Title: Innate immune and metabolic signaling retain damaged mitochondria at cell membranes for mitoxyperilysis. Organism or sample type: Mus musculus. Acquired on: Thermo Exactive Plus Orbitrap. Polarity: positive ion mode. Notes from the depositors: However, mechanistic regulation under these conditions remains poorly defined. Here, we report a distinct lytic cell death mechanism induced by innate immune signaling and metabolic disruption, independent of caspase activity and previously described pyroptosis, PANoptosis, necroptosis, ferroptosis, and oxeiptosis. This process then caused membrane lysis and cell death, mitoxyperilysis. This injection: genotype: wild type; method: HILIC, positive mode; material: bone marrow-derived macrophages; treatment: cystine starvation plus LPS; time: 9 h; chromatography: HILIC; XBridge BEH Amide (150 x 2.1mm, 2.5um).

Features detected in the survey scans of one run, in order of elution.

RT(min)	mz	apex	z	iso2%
12.10	543.1859	3.2e5	-	-
12.10	344.2136	3.2e5	-	-
12.10	145.1697	3.0e5	-	-
12.10	268.1473	2.8e5	-	-
12.10	73.0276	2.5e5	-	-
12.10	312.1099	2.0e5	-	-
12.10	148.1119	1.9e5	-	-
12.14	267.9861	8.6e5	-	-
12.14	86.0599	3.8e5	-	-
12.14	268.2251	2.2e5	-	-
12.14	159.1490	1.9e5	-	-
12.18	290.1225	1.3e6	1	-
12.18	269.1849	1.1e6	-	-
12.18	268.2178	1.0e6	-	-
12.18	381.1869	9.6e5	-	-
12.18	226.1909	4.9e5	-	-
12.18	258.1075	3.0e5	-	-
12.18	133.0492	2.9e5	-	-
12.18	346.0801	2.7e5	-	-
12.18	241.1581	2.2e5	-	-
12.18	268.1538	1.9e5	-	-
12.22	140.1432	1.5e6	-	-
12.22	137.0585	1.2e6	-	-
12.22	254.0877	1.1e6	1	-
12.22	290.0852	8.4e5	-	-
12.22	61.0284	6.4e5	-	-
12.22	493.1779	5.7e5	-	-
12.22	252.0718	5.7e5	-	-
12.22	172.9562	5.4e5	-	-
12.22	71.0126	5.3e5	-	-
12.22	116.1432	5.1e5	-	-
12.22	282.0825	4.2e5	-	-
12.22	129.1020	4.1e5	-	-
12.22	98.5119	3.8e5	-	-
12.22	213.1594	3.7e5	-	-
12.22	183.1489	3.6e5	-	-
12.22	271.2048	2.9e5	-	-
12.22	110.0199	2.6e5	-	-
12.22	175.0897	2.3e5	-	-
12.22	381.1616	2.0e5	-	-
12.22	579.3478	2.0e5	-	-
12.26	236.0945	1.4e6	1	-
12.26	265.1037	9.5e5	1	-
12.26	268.2203	9.5e5	-	-
12.26	362.7577	7.7e5	2	-
12.26	120.0806	6.7e5	-	-
12.26	700.5693	6.7e5	1	-
12.26	178.0717	5.1e5	-	-
12.26	101.0596	4.9e5	-	-
12.26	311.1451	4.4e5	-	-
12.26	69.0334	4.1e5	-	-
12.26	520.5080	3.7e5	-	-
12.26	301.1511	3.5e5	-	-
12.26	61.0280	3.3e5	-	-
12.26	588.3534	3.2e5	-	-
12.26	862.6211	2.7e5	1	-
12.26	705.5776	2.7e5	-	-
12.26	538.5185	2.1e5	-	-
12.26	80.0494	2.0e5	-	-
12.26	129.1384	1.9e5	-	-
12.30	227.1246	1.8e6	-	-
12.30	274.0913	1.3e6	1	-
12.30	172.1190	1.0e6	-	-
12.30	292.1019	8.5e5	-	-
12.30	202.1799	8.1e5	-	-
12.30	243.1737	6.2e5	-	-
12.30	115.0631	6.2e5	-	-
12.30	420.3177	5.1e5	-	-
12.30	247.1436	3.9e5	-	-
12.30	242.1746	3.6e5	-	-
12.30	366.1510	3.2e5	-	-
12.30	682.5584	2.9e5	-	-
12.30	361.2209	2.6e5	-	-
12.30	60.0639	2.4e5	-	-
12.30	165.1393	2.4e5	-	-
12.30	285.2415	2.4e5	-	-
12.30	187.1551	2.1e5	-	-
12.30	204.0686	2.0e5	-	-
12.30	188.0704	1.9e5	-	-
12.34	206.0843	1.8e6	1	-
12.34	451.1560	4.9e5	1	-
12.34	111.0075	1.9e5	-	-
12.34	176.0737	1.8e5	-	-
12.34	299.1701	1.8e5	-	-
12.38	208.0714	2.3e6	1	-
12.38	190.0609	6.5e5	-	-
12.38	239.1749	6.1e5	-	-
12.38	227.0790	2.5e5	-	-
12.42	164.0564	1.9e6	1	-
12.42	150.0582	4.3e5	-	-
12.42	263.1052	3.6e5	-	-
12.42	318.2992	3.2e5	-	-
12.42	204.0864	2.9e5	-	-
12.42	205.0639	2.1e5	-	-
12.42	186.0759	1.9e5	-	-
12.46	115.1229	7.1e5	-	-
12.46	316.2836	3.2e5	-	-
12.50	138.1276	1.7e6	1	-
12.54	126.0661	3.2e5	-	-
12.54	227.1750	2.4e5	-	-
